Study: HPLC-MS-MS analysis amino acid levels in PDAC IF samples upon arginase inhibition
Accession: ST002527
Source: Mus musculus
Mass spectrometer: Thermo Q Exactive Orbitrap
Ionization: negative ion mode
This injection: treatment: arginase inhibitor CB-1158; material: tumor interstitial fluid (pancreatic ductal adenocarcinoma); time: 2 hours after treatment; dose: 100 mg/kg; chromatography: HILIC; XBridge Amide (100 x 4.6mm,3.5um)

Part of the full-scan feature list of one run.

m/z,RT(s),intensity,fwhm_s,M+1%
313.9310,5,3.9e4,41,-
190.8593,5,2.6e4,17,-
215.8769,5,2.6e4,14,-
153.8687,7,3.5e5,15,-
155.8658,7,1.9e5,15,-
66.0098,7,1.2e5,12,-
162.9400,7,9.4e4,12,-
130.9923,7,5.8e4,11,-
154.8690,7,3.5e4,17,-
191.8584,7,2.5e4,15,-
134.9002,9,1.7e4,14,-
255.9268,12,2.9e4,44,-
398.0321,14,2.7e4,194,-
214.8329,14,1.8e4,20,-
125.9001,16,4.6e5,55,-
114.9363,16,3.1e5,61,-
116.9344,16,1.5e5,31,-
156.9842,17,4.0e4,29,-
147.9467,17,2.8e4,46,-
89.0282,19,3.7e4,11,-
60.0197,19,2.4e4,6,-
73.0296,20,4.8e5,8,-
105.0193,23,6.0e4,21,-
138.8901,23,3.1e4,62,-
157.8720,23,1.8e4,41,-
162.8663,25,2.7e4,66,-
237.9525,25,2.2e4,159,-
158.9392,26,7.6e5,197,-
169.8342,26,4.3e5,89,-
167.8369,26,3.4e5,107,-
171.8317,26,2.0e5,106,-
141.0121,26,8.1e4,66,-
156.9855,26,5.1e4,17,-
114.9208,26,2.2e4,24,-
223.7982,26,1.8e4,29,-
158.8710,28,8.9e4,67,-
160.8685,28,6.8e4,83,-
73.0296,29,4.6e5,6,-
194.9059,29,3.3e5,176,-
272.8831,29,5.3e4,162,-
217.0118,29,1.9e4,24,-
134.8894,32,2.3e4,75,-
134.9001,37,2.0e4,41,-
119.0307,40,2.8e4,30,-
73.0296,45,4.9e5,15,-
105.0193,45,6.5e4,31,-
173.8289,45,4.9e4,90,-
156.9845,45,3.9e4,21,-
114.9206,45,2.2e4,21,-
83.0254,46,3.7e5,18,-
141.0262,46,1.7e4,83,-
236.9529,48,1.2e5,174,-
214.9496,48,1.9e4,182,-
232.9248,49,7.8e4,170,-
73.0296,51,4.9e5,18,-
116.9344,51,1.0e5,67,-
268.7790,51,1.7e4,63,-
156.9978,52,7.1e4,30,-
268.9013,57,3.6e4,165,-
233.9243,57,1.8e4,129,-
156.9974,58,6.8e4,6,-
114.9208,58,2.4e4,18,-
83.0254,61,3.9e5,18,-
286.9120,61,2.2e5,170,-
156.9844,61,4.6e4,34,-
119.0308,61,3.0e4,47,-
352.9455,61,2.4e4,185,-
289.9085,61,1.8e4,46,-
195.9059,63,4.7e4,177,-
226.9965,63,4.3e4,185,-
199.8053,63,2.0e4,12,-
196.9033,63,2.0e4,41,-
141.0216,64,5.7e4,52,-
60.0197,64,3.4e4,20,-
166.8353,66,1.9e4,106,-
232.9749,69,1.8e4,9,-
73.0296,71,4.9e5,9,-
141.0362,74,1.8e4,127,-
141.0116,75,6.3e4,17,-
143.0362,75,3.1e4,74,-
119.0307,78,2.3e4,25,-
114.9206,78,2.1e4,15,-
156.9844,80,3.8e4,23,-
83.0254,81,4.0e5,20,-
121.0391,83,3.4e4,199,-
105.0193,86,6.3e4,31,-
73.0296,87,4.5e5,6,-
99.0087,89,2.1e4,71,-
141.0621,92,2.6e4,150,-
130.0918,92,1.9e4,46,-
140.9728,95,2.0e4,14,-
141.0115,97,6.2e4,40,-
89.0236,100,1.2e5,15,-
114.9207,100,2.4e4,23,-
156.9848,101,4.3e4,28,-
119.0310,101,2.5e4,41,-
73.0296,107,4.7e5,6,-
61.0202,109,3.9e4,8,-
141.9237,109,1.7e4,132,-
83.0254,110,4.2e5,52,-
175.0014,112,1.1e5,179,-
156.9857,112,3.8e4,31,-
250.9816,115,2.2e5,167,-
252.9786,115,8.4e4,162,-
105.0193,115,6.6e4,25,-
270.7784,115,1.8e4,80,-
73.0296,117,4.8e5,28,-
156.9975,117,7.2e4,31,-
61.0202,118,4.1e4,6,-
130.0924,118,1.9e4,92,-
141.0115,121,6.4e4,38,-
157.0056,121,2.2e4,196,-
60.0197,124,2.8e4,9,-
364.8897,127,2.8e4,155,-
156.9977,129,7.4e4,52,-
196.9944,129,3.4e4,171,-
293.0286,129,2.1e4,89,-
251.9807,130,2.5e4,66,-
330.9562,130,2.2e4,158,-
143.0354,132,2.4e4,37,-
140.9730,133,1.8e4,23,-
85.0047,135,7.2e4,183,-
60.0198,135,3.3e4,14,-
156.9843,136,4.0e4,58,-
119.0306,136,2.5e4,31,-
65.0162,140,2.8e4,21,-
114.9205,140,1.8e4,26,-
61.9883,143,7.8e5,17,-
223.0200,143,8.7e4,190,-
169.8777,143,7.5e4,149,-
141.0119,143,5.7e4,47,-
328.9592,143,5.0e4,156,-
336.9713,143,2.9e4,194,-
319.0081,143,2.6e4,97,-
141.0799,143,2.0e4,20,-
209.9342,144,9.3e4,174,-
99.0085,144,1.7e4,11,-
254.9679,146,5.9e4,200,-
83.0254,147,4.2e5,23,-
139.9758,147,2.3e4,141,-
128.0257,147,1.8e4,155,-
105.0192,149,5.9e4,25,-
61.0202,149,4.0e4,11,-
346.8792,149,2.0e4,164,-
130.0416,149,1.8e4,54,-
144.0314,149,1.7e4,20,-
228.9934,150,1.7e4,170,-
287.9115,153,3.5e4,167,-
60.0198,153,3.0e4,15,-
119.0395,153,2.5e4,127,-
172.8302,158,2.4e4,170,-
157.0626,158,2.4e4,61,-
248.9733,159,1.3e5,113,-
417.0261,159,5.6e4,190,-
418.0175,159,2.5e4,77,-
211.9313,161,3.2e4,173,-
89.0375,161,3.2e4,49,-
168.8364,161,3.0e4,180,-
119.0309,161,2.6e4,40,-
305.0822,162,4.8e4,9,-
88.9931,162,2.3e4,37,-
218.1115,162,1.7e4,64,-
140.9539,164,2.7e4,28,-
212.9284,164,2.6e4,167,-
98.9667,164,2.2e4,52,-
143.0363,166,3.5e4,37,-
141.0628,166,2.6e4,41,-
140.9724,166,2.3e4,40,-
92.9280,167,3.5e5,147,-
60.0197,167,3.2e4,8,-
268.7789,167,2.2e4,37,-
99.0087,167,2.2e4,46,-
73.0296,169,4.7e5,21,-
210.9317,169,3.7e5,174,-
288.9090,169,9.0e4,170,-
141.0791,169,3.0e4,32,-
89.0559,169,2.5e4,29,-
270.8983,169,1.9e4,142,-
165.8375,170,1.3e5,170,-
156.9977,170,7.1e4,52,-
65.0165,172,2.3e4,18,-
83.0254,175,3.4e5,9,-
213.0558,175,4.1e4,12,-
173.0044,176,3.2e5,179,-
96.9697,176,5.7e4,54,-
121.0313,176,2.7e4,18,-
118.9270,176,2.6e4,86,-
134.8893,176,2.5e4,52,-
141.0115,178,6.3e4,46,-
156.9843,178,4.3e4,58,-
174.9643,178,2.8e4,31,-
119.0309,178,2.6e4,47,-
174.0037,178,1.7e4,158,-
132.9545,179,7.3e4,182,-
141.0215,179,5.7e4,107,-
134.9000,179,2.1e4,14,-
241.0305,182,1.4e5,100,-
391.9779,182,3.2e4,54,-
498.9306,184,1.3e5,11,-
243.0275,184,5.4e4,66,-
277.0072,184,4.1e4,17,-
279.0043,184,2.2e4,55,-
134.8998,184,2.1e4,9,-
160.9354,185,1.2e5,27,-
398.9371,185,4.4e4,12,-
140.9560,185,2.5e4,18,-
238.9940,187,7.6e4,200,-
144.9649,187,5.4e4,12,-
141.0119,187,5.0e4,15,-
217.0117,187,3.0e4,153,-
257.2397,187,2.6e4,23,-
489.2778,189,6.9e5,11,29
298.9432,189,2.4e5,12,-
91.0219,189,1.3e5,8,-
459.2943,189,9.9e4,12,31
461.2105,189,5.5e4,14,-
279.1240,189,5.4e4,17,-
283.1100,189,2.8e4,9,-
337.3114,189,2.7e4,17,-
150.8897,189,1.9e4,121,-
199.1340,189,1.7e4,23,-
361.2024,190,2.9e5,12,22
220.1470,190,3.1e4,10,-
213.1860,190,2.1e4,12,-
265.0749,192,6.0e5,31,8
265.1082,192,3.3e5,14,15
347.1868,192,2.8e5,11,24
381.2473,192,2.1e5,12,25
316.0178,192,2.1e5,12,-
395.2626,192,9.5e4,9,-
167.0716,192,5.9e4,12,-
479.3202,192,5.8e4,9,-
409.2788,192,4.9e4,9,-
463.2892,192,4.7e4,6,-
423.2944,192,3.0e4,8,-
173.1184,192,1.9e4,40,-
418.9746,192,1.8e4,8,-
421.2270,193,3.3e5,12,23
367.2319,193,2.3e5,16,22
261.0576,193,1.3e5,12,-
473.4007,193,1.1e5,12,-
351.2215,193,7.4e4,10,-
462.9635,193,5.1e4,9,-
165.0336,193,4.0e4,7,-
120.0167,193,3.9e4,15,-
150.0092,193,3.6e4,9,-
365.2372,193,3.5e4,9,-
227.0590,193,3.4e4,8,-
151.0064,193,3.1e4,8,-
318.0136,193,2.9e4,9,-
260.0610,193,2.7e4,9,-
314.0781,195,7.7e5,15,-
241.0567,195,6.8e5,15,-
166.0406,195,5.6e5,15,-
315.0752,195,5.1e5,16,-
225.0621,195,4.4e5,16,-
149.0097,195,4.3e5,13,-
91.0222,195,4.0e5,12,-
107.9562,195,9.4e4,10,-
156.9978,195,7.3e4,7,-
215.0149,195,5.5e4,26,-
267.0904,195,5.2e4,26,-
298.0466,195,3.7e4,12,-
243.0533,195,3.3e4,9,-
308.1983,195,2.9e4,9,-
153.8687,196,1.6e5,18,-
224.0276,196,1.5e5,13,-
489.3954,196,1.4e5,10,39
220.9415,196,7.0e4,9,-
242.0560,196,5.8e4,9,-
239.0772,196,5.3e4,192,-
487.3795,196,4.2e4,6,-
300.0686,198,5.6e5,12,15
255.8223,198,3.0e5,9,-
257.8193,198,2.6e5,10,-
225.0253,198,1.3e5,12,-
261.1860,198,1.1e5,13,-
155.8658,198,1.1e5,18,-
162.8426,198,1.1e5,10,-
105.9894,198,1.0e5,9,-
164.8398,198,1.0e5,10,-
259.8162,198,8.9e4,7,-
100.9460,198,8.7e4,7,-
354.2193,198,8.3e4,12,-
264.8909,198,7.2e4,12,-
317.1762,198,6.5e4,6,-
431.2270,198,6.0e4,7,-
474.4040,198,3.3e4,9,-
135.8949,199,5.3e5,41,-
197.8080,199,3.9e5,9,-
291.0908,199,3.6e5,9,-
148.9527,199,3.6e5,9,-
277.0526,199,3.4e5,9,-
259.0995,199,3.0e5,7,-
443.2466,199,2.9e5,9,-
98.9489,199,2.7e5,9,-
297.0475,199,2.5e5,16,-
132.9003,199,2.1e5,46,-
137.8919,199,1.7e5,30,-
199.8051,199,1.7e5,6,-
278.9160,199,1.4e5,6,-
299.0724,199,1.1e5,10,-
316.0747,199,8.4e4,12,-
332.1738,199,8.1e4,6,-
266.9968,199,7.5e4,7,-
297.2438,199,4.6e4,29,-
473.2833,201,3.5e5,18,-
195.8110,201,2.7e5,7,-
69.0095,201,2.6e5,246,-
396.2481,201,2.3e5,16,-
325.1685,201,1.3e5,6,-
276.0563,201,9.7e4,7,-
105.0193,201,8.1e4,44,-
299.0266,201,5.4e4,7,-
451.3365,202,4.0e5,10,-
245.0838,202,3.4e5,19,-
349.0021,202,1.3e5,7,-
397.2268,203,4.8e5,10,-
233.1547,203,3.3e5,25,-
165.8374,203,2.1e5,10,-
275.0055,203,2.0e5,10,-
206.1631,203,1.9e5,26,-
183.0112,205,6.5e5,6,-
339.9784,205,5.8e5,11,-
353.2163,205,5.4e5,19,-
279.1636,205,4.6e5,18,-
447.3339,205,4.3e5,12,-
215.0021,205,3.3e5,18,-
249.1496,205,3.1e5,8,-
337.2060,205,3.1e5,21,-
321.2108,205,2.8e5,23,-
335.0598,205,2.4e5,13,-
104.5833,206,6.6e5,12,-
79.9551,206,5.6e5,8,-
418.2157,206,5.4e5,14,-
307.1955,206,4.0e5,15,-
390.2400,206,3.8e5,6,-
104.4577,206,3.7e5,10,-
418.0956,206,3.4e5,17,-
437.2890,206,2.5e5,10,-
172.9580,206,2.5e5,13,-
163.8404,206,2.3e5,17,-
101.2600,206,2.3e5,11,-
301.1658,206,2.0e5,15,-
114.9341,206,1.8e5,12,-
363.3275,207,8.1e5,11,-
60.0155,207,7.5e5,8,-
79.9556,207,6.3e5,17,-
204.9812,207,5.9e5,12,-
337.3121,207,5.7e5,10,-
315.1370,207,5.4e5,10,-
413.2928,207,5.3e5,14,-
283.1373,207,5.0e5,8,-
337.1845,207,4.6e5,11,-
98.3213,207,3.9e5,19,-
218.9970,207,3.9e5,11,-
303.2000,207,3.6e5,10,-
420.2971,207,3.1e5,17,-
392.9889,207,3.1e5,15,67
69.2978,207,2.4e5,10,-
84.1461,207,1.4e5,7,-
391.2641,209,6.3e5,18,-
335.2957,209,4.8e5,11,-
157.1235,209,4.3e5,19,-
461.3483,209,4.1e5,11,-
295.1375,209,4.0e5,7,-
357.2810,209,3.5e5,14,-
307.1590,209,2.9e5,10,-
117.9287,209,2.9e5,17,-
441.2514,209,2.3e5,12,-
72.8018,209,2.1e5,11,-
201.0256,209,1.8e5,78,-
223.0826,209,1.6e5,18,-
456.2034,210,6.0e5,12,-
393.2568,210,5.7e5,22,-
361.1887,210,3.6e5,14,-
97.3246,210,3.0e5,15,-
109.0294,210,3.0e5,14,-
355.2652,210,2.6e5,8,-
317.2160,210,1.8e5,10,-
164.0719,210,1.7e5,28,-
211.1340,212,8.3e5,14,-
375.2746,212,7.4e5,17,32
413.1975,212,5.6e5,14,-
361.2607,212,5.6e5,14,-
437.3042,212,5.4e5,12,-
297.2801,212,2.8e5,10,-
333.2801,212,2.5e5,12,-
489.3439,212,2.2e5,10,-
335.1437,212,1.6e5,11,-
403.2713,213,4.5e5,11,-
216.0561,213,4.1e5,14,-
379.2528,213,3.0e5,17,-
263.1683,213,2.7e5,11,-
295.2646,213,2.5e5,16,-
333.0075,213,2.3e5,15,-
85.1556,213,1.8e5,10,-
326.2705,214,4.1e5,14,-
70.8177,214,3.9e5,14,-
289.1842,214,3.6e5,15,-
